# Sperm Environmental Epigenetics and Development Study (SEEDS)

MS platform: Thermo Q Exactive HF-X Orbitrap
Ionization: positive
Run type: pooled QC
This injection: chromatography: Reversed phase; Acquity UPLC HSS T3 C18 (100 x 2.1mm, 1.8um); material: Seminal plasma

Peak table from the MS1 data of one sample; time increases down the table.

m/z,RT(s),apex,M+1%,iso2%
204.9795,122,8.6e6,-,-
189.0072,122,8.0e6,-,-
87.0441,122,6.5e6,-,-
105.0548,122,5.5e6,-,-
231.0976,122,4.3e6,-,-
207.0177,122,2.5e6,-,-
362.8439,122,1.8e6,40,-
253.0795,122,1.4e6,-,-
221.9822,122,1.1e6,-,-
350.8406,123,1.5e7,46,-
118.1227,123,1.3e7,-,-
229.1240,123,6.3e6,19,-
259.0925,123,4.8e6,10,-
525.7580,123,2.2e6,51,-
281.0744,123,1.4e6,-,-
314.1233,123,9.5e5,-,-
266.6398,125,2.0e7,21,-
257.6346,125,4.1e6,24,-
140.0684,125,3.0e6,-,-
86.0601,125,2.8e6,-,-
108.9584,125,1.6e6,-,-
329.1454,125,1.6e6,-,-
108.0423,125,1.3e6,-,-
149.9611,127,7.3e6,3,-
415.6924,127,2.4e6,40,-
415.9430,127,1.7e6,-,-
120.9810,128,1.2e7,-,-
238.0935,128,8.2e6,-,-
85.0285,128,6.7e6,6,-
372.9442,128,5.1e6,34,-
91.0391,128,5.0e6,-,-
373.1951,128,4.2e6,-,-
144.9976,128,3.0e6,-,-
167.9717,128,2.6e6,-,-
164.9482,128,1.9e6,-,-
227.9383,128,1.2e6,-,-
190.9639,128,1.0e6,-,-
146.9377,128,9.6e5,-,-
186.1490,128,9.3e5,-,-
193.0682,130,2.1e7,-,-
102.9704,130,1.8e7,-,-
73.0649,130,1.3e7,-,-
136.9533,130,1.2e7,3,8
118.9428,130,8.1e6,-,-
90.9478,130,4.5e6,-,-
98.9843,130,4.4e6,-,-
240.1206,130,3.8e6,-,-
127.0391,130,3.0e6,7,-
101.0962,130,2.6e6,-,-
294.1547,130,2.6e6,15,-
172.9925,130,2.5e6,-,-
177.9562,130,2.0e6,-,-
316.4980,130,1.9e6,-,-
144.1021,130,1.9e6,-,-
130.9654,130,1.6e6,-,-
219.1359,130,1.6e6,-,-
138.0551,130,1.3e6,-,-
135.9455,130,1.2e6,-,-
125.9612,130,1.1e6,-,-
174.9915,130,1.1e6,-,-
496.9239,130,9.8e5,80,-
84.9598,131,9.9e6,-,-
218.1450,131,2.5e6,-,-
159.0653,131,2.3e6,-,-
218.1437,131,2.1e6,-,-
157.0473,131,1.5e6,-,-
185.0422,131,1.3e6,-,-
123.9456,131,1.2e6,-,-
89.0598,131,1.1e6,-,-
130.9819,131,1.0e6,-,-
150.9690,133,1.3e7,-,-
129.0660,133,2.9e6,-,-
360.2003,133,1.6e6,-,-
394.7024,134,1.5e7,33,-
394.9531,134,1.3e7,-,-
661.3158,134,8.7e6,26,-
350.1346,134,7.2e6,29,-
233.7589,134,5.7e6,31,-
358.1208,134,4.5e6,22,-
342.1522,134,4.1e6,25,-
525.9346,134,3.5e6,67,-
357.6169,134,3.2e6,31,-
148.9759,134,3.0e6,-,-
82.7887,134,2.6e6,-,-
395.4544,134,2.6e6,-,-
322.1560,134,1.6e6,-,-
82.7895,134,1.6e6,-,-
390.1985,134,1.5e6,-,-
239.0831,134,1.3e6,-,-
343.1402,134,1.3e6,-,-
322.6480,134,1.2e6,-,-
346.1719,134,1.0e6,-,-
130.9820,136,9.2e5,-,-
189.0072,137,7.5e6,-,-
204.9795,137,5.9e6,-,-
127.0368,137,3.5e6,-,-
207.0177,137,3.4e6,-,-
176.9846,137,1.7e6,-,-
149.0187,137,1.6e6,-,-
403.2062,137,9.5e5,-,-
545.7315,139,2.1e7,52,-
201.0871,139,2.6e6,-,-
376.8053,139,1.9e6,-,-
409.1331,139,1.5e6,-,-
213.0526,139,1.0e6,-,-
239.1026,140,1.6e7,-,-
276.1441,140,1.2e7,-,-
132.9584,140,1.1e7,-,-
120.9809,140,1.0e7,-,-
136.0758,140,5.5e6,-,-
387.1510,140,5.5e6,18,-
444.4628,140,2.0e6,-,-
444.2122,140,1.7e6,-,-
262.0817,142,9.1e5,-,-
546.2528,143,1.2e7,72,-
256.7576,143,4.6e6,33,-
376.6503,143,2.9e6,33,-
730.3123,143,2.0e6,30,-
384.6327,143,1.3e6,52,-
392.6189,143,9.9e5,-,-
230.1136,145,9.3e6,-,-
265.1182,145,1.9e6,-,-
418.1933,146,2.5e7,16,-
386.6773,146,1.1e7,-,-
397.1718,146,1.1e7,-,-
276.7731,146,8.9e6,-,-
406.6735,146,8.7e6,-,-
790.3588,146,8.6e6,-,-
376.4257,146,4.7e6,-,-
744.3279,146,4.4e6,27,-
414.6561,146,3.5e6,-,-
383.6582,146,3.3e6,28,-
195.1130,146,2.9e6,-,-
228.5738,146,2.7e6,-,-
422.6419,146,2.4e6,-,-
98.9197,146,1.9e6,-,-
99.0441,146,1.9e6,-,-
234.1337,146,1.4e6,-,-
236.5599,146,1.3e6,-,-
391.6405,146,1.2e6,-,-
93.1651,146,9.1e5,-,-
479.2275,147,1.9e7,-,-
150.9690,147,1.4e7,-,-
381.1566,147,1.2e7,29,-
163.9767,147,1.2e7,-,-
134.1177,147,9.5e6,-,-
116.9860,147,8.4e6,-,-
479.8961,147,5.4e6,-,-
392.1477,147,4.9e6,-,-
261.4295,147,4.2e6,27,-
400.1300,147,2.7e6,-,-
225.0430,147,2.0e6,-,-
187.0082,147,1.5e6,-,-
399.6269,147,1.3e6,-,-
405.6908,147,9.6e5,-,-
104.1071,149,2.8e7,-,-
280.4877,149,1.2e7,-,-
406.7133,149,3.1e6,31,-
338.1690,149,2.8e6,-,-
380.1123,149,1.0e6,-,-
118.1227,150,1.7e7,-,-
140.0684,150,3.5e6,-,-
115.0391,150,1.1e6,-,-
146.0813,152,1.4e7,-,-
364.1564,152,6.8e6,51,-
160.0758,152,9.2e5,-,-
147.0847,153,4.7e6,-,-
260.1492,155,7.1e6,14,-
252.1086,155,1.7e6,-,-
175.0480,156,1.7e7,-,-
132.9584,156,1.5e7,-,-
269.1131,156,8.1e6,-,-
154.0500,156,4.6e6,-,-
187.1079,156,4.1e6,-,-
143.0341,156,2.1e6,-,-
178.9639,156,1.5e6,-,-
119.1262,156,1.1e6,-,-
322.1559,157,2.5e7,-,-
223.0637,157,1.9e7,-,-
153.0660,157,1.5e7,-,-
444.4582,157,1.3e7,-,-
661.3158,157,9.6e6,32,-
350.8129,157,6.6e6,-,-
84.0445,157,5.3e6,-,-
294.1547,157,3.0e6,-,-
374.1196,157,9.1e5,-,-
308.6378,159,8.2e6,27,-
173.0786,159,2.8e6,-,-
366.1515,159,2.1e6,-,-
111.0234,159,1.6e6,-,-
198.1126,159,1.3e6,-,-
154.0693,160,8.8e6,-,-
295.7802,163,2.1e7,-,-
118.0864,163,8.8e6,-,-
365.6594,163,4.7e6,-,-
276.7731,163,2.6e6,-,-
129.0548,163,2.2e6,-,-
346.4338,164,1.9e7,-,-
410.1870,164,6.5e6,-,-
366.6798,164,6.1e6,29,-
267.1501,164,4.1e6,-,-
546.9151,164,2.9e6,-,-
106.0494,164,1.5e6,-,-
249.0540,164,1.4e6,-,-
361.1717,165,1.9e7,-,-
150.9690,165,1.5e7,-,-
163.9767,165,1.4e7,-,-
153.0601,165,1.3e7,-,-
206.0424,165,1.3e7,-,-
166.0500,165,1.0e7,-,-
153.0538,165,4.5e6,-,-
148.0394,165,2.9e6,-,-
182.0813,165,2.2e6,-,-
191.9721,165,1.7e6,-,-
396.6855,167,1.3e7,-,-
386.6772,167,4.9e6,-,-
406.6735,167,4.2e6,-,-
414.6561,167,3.8e6,-,-
181.9873,167,3.1e6,-,-
264.1442,167,2.0e6,-,-
282.0972,167,1.4e6,-,-
102.1278,167,1.3e6,-,-
246.1337,167,1.2e6,-,-
132.9584,168,1.6e7,2,-
116.9860,168,1.5e7,-,-
547.2366,168,9.2e6,-,-
359.9182,168,6.0e6,-,-
104.9635,168,4.9e6,-,-
360.1690,168,4.3e6,-,-
149.0027,168,1.7e6,-,-
152.9694,168,1.5e6,-,-
217.0504,168,1.1e6,-,-
115.0391,168,9.7e5,-,-
122.9740,170,1.9e6,-,-
147.0766,170,1.6e6,-,-
238.1475,171,2.4e7,22,-
310.1397,171,7.5e6,-,-
260.1493,171,4.9e6,-,-
436.8632,171,2.3e6,-,-
357.1461,171,1.6e6,-,-
284.1469,171,1.0e6,-,-
144.0657,173,5.7e6,-,-
115.0391,173,1.3e6,-,-
546.5894,173,1.0e6,-,-
295.7802,174,1.1e7,30,-
435.1845,174,7.0e6,-,-
443.1669,174,4.9e6,-,-
301.1043,174,4.3e6,-,-
413.6909,174,3.5e6,-,-
451.1529,174,2.8e6,-,-
139.0367,174,1.5e6,-,-
129.0548,174,1.1e6,-,-
257.1131,176,9.8e6,-,-
148.0606,176,1.1e6,-,-
128.0456,177,5.0e6,-,-
106.0500,177,1.3e6,-,-
279.0952,178,4.9e6,-,-
412.4527,178,4.1e6,-,-
258.1166,178,3.7e6,-,-
549.6029,178,1.1e6,71,-
118.1227,180,1.7e7,-,-
378.1753,180,1.0e7,31,-
472.4836,180,9.7e6,55,-
472.7341,180,9.3e6,-,-
295.7803,180,8.6e6,-,-
847.3806,180,5.0e6,-,-
435.6862,180,2.7e6,-,-
378.1875,180,2.6e6,-,-
473.2329,180,2.0e6,-,-
332.1819,181,4.2e6,-,-
74.0965,181,2.1e6,-,-
119.0191,181,9.8e5,-,-
132.9584,183,1.7e7,-,-
309.0976,183,6.8e6,-,-
187.0579,183,2.0e6,-,-
101.0598,183,1.3e6,-,-
149.0123,184,6.5e6,-,-
142.0864,184,2.0e6,-,-
116.9860,186,1.8e7,-,-
367.8564,186,1.3e7,-,-
133.0347,186,1.1e6,-,-
472.4832,187,7.1e6,43,-
472.7332,187,6.7e6,-,-
378.3886,187,4.7e6,-,-
378.5885,187,2.6e6,-,-
161.0122,187,2.0e6,-,-
83.0216,187,1.6e6,-,-
276.1441,187,1.5e6,-,-
378.7889,187,1.1e6,-,-
497.9961,190,1.0e7,-,-
191.0736,190,1.0e7,-,-
134.1177,190,7.9e6,-,-
250.0761,190,2.6e6,-,-
149.0266,190,2.0e6,-,-
129.0548,190,1.1e6,-,-
175.9886,190,1.0e6,-,-
111.0110,190,9.3e5,-,-
173.0786,192,2.5e7,-,-
132.1021,192,1.3e7,-,-
162.9893,192,1.1e6,-,-
217.0503,195,4.6e6,-,-
121.0839,195,3.5e6,-,-
103.0543,195,3.1e6,-,-
177.0579,195,1.2e6,-,-
437.9652,196,2.6e7,-,-
116.9860,196,2.0e7,2,-
118.1227,196,1.6e7,-,-
134.9966,196,1.1e7,2,-
583.2840,196,7.0e6,91,-
140.0683,196,4.3e6,-,-
511.9068,196,3.9e6,74,-
125.0391,196,2.8e6,-,-
139.0731,196,1.9e6,-,-
310.1761,196,1.4e6,-,-
584.2867,196,1.1e6,-,-
132.9584,198,1.6e7,-,-
149.0123,198,8.5e6,-,-
498.2443,198,5.3e6,-,-
407.2090,198,3.6e6,-,-
542.2760,198,2.7e6,-,-
130.9631,198,1.1e6,-,-
262.1648,200,6.8e6,-,-
331.1651,201,2.1e7,-,-
102.0465,201,1.2e7,-,-
136.0759,201,1.5e6,-,-
164.9773,201,1.2e6,-,-
119.7509,201,1.2e6,-,-
80.0495,201,1.0e6,-,-
167.0836,202,2.7e7,10,-
210.0502,202,1.8e7,-,-
93.0700,202,1.5e7,-,-
94.0414,202,1.5e7,-,-
135.0805,202,1.4e7,9,-
109.0649,202,1.3e7,-,-
77.0387,202,1.3e7,-,-
121.0649,202,1.2e7,6,-
119.0731,202,1.2e7,-,-
79.0543,202,1.1e7,-,-
118.0652,202,9.1e6,-,-
132.0526,202,8.3e6,-,-
105.0700,202,7.9e6,-,-
369.1120,202,5.3e6,-,-
250.0386,202,4.0e6,-,-
104.0621,202,3.3e6,-,-
148.0758,202,3.3e6,-,-
163.0756,202,3.1e6,-,-
165.5498,202,2.7e6,-,-
238.4625,202,2.4e6,-,-
407.0664,202,1.7e6,-,-
124.0392,202,1.0e6,-,-
167.0563,203,1.8e7,-,-
266.0110,203,2.2e6,-,-
223.0637,205,1.5e7,-,-
139.0367,205,9.7e5,-,-
164.9847,206,2.4e7,-,-
118.1227,206,1.8e7,-,-
163.9768,206,1.7e7,-,-
132.1021,206,1.3e7,-,-
120.9809,206,5.9e6,-,-
159.0133,206,5.7e6,-,-
140.0683,206,4.4e6,-,-
230.1387,206,2.1e6,-,-
83.0216,206,1.7e6,-,-
215.0162,206,1.7e6,-,-
152.9694,206,1.2e6,-,-
408.6903,209,9.3e6,-,-
118.0863,209,7.9e6,6,-
212.0918,209,2.6e6,-,-
229.1184,209,2.2e6,-,-
187.1078,209,1.3e6,-,-
178.9638,209,1.1e6,-,-
113.1074,209,1.0e6,-,-
132.9584,210,1.6e7,-,-
149.0123,210,1.1e7,-,-
134.1177,210,8.6e6,-,-
467.2217,210,3.8e6,-,-
467.4723,210,2.5e6,-,-
113.0346,212,1.3e7,-,-
102.9703,212,9.4e6,-,-
167.0561,212,4.3e6,-,-
282.8153,213,3.3e6,28,-
565.5809,213,2.6e6,-,-
424.4371,213,2.0e6,-,-
423.7196,213,1.7e6,-,-
115.0391,213,1.2e6,-,-
486.9775,215,2.1e7,-,-
445.4633,215,2.8e6,-,-
215.1391,215,2.7e6,-,-
647.9653,216,2.6e7,101,-
432.7216,216,2.4e7,-,-
504.2465,216,1.5e7,96,-
862.9329,216,1.5e7,81,-
445.4491,216,4.3e6,-,-
148.9759,216,1.1e6,-,-
245.0955,216,1.0e6,-,-
351.6981,218,1.3e7,-,-
483.2184,218,9.6e6,-,-
482.9688,218,8.7e6,62,-
85.0284,218,8.6e6,-,-
377.1798,218,5.8e6,28,-
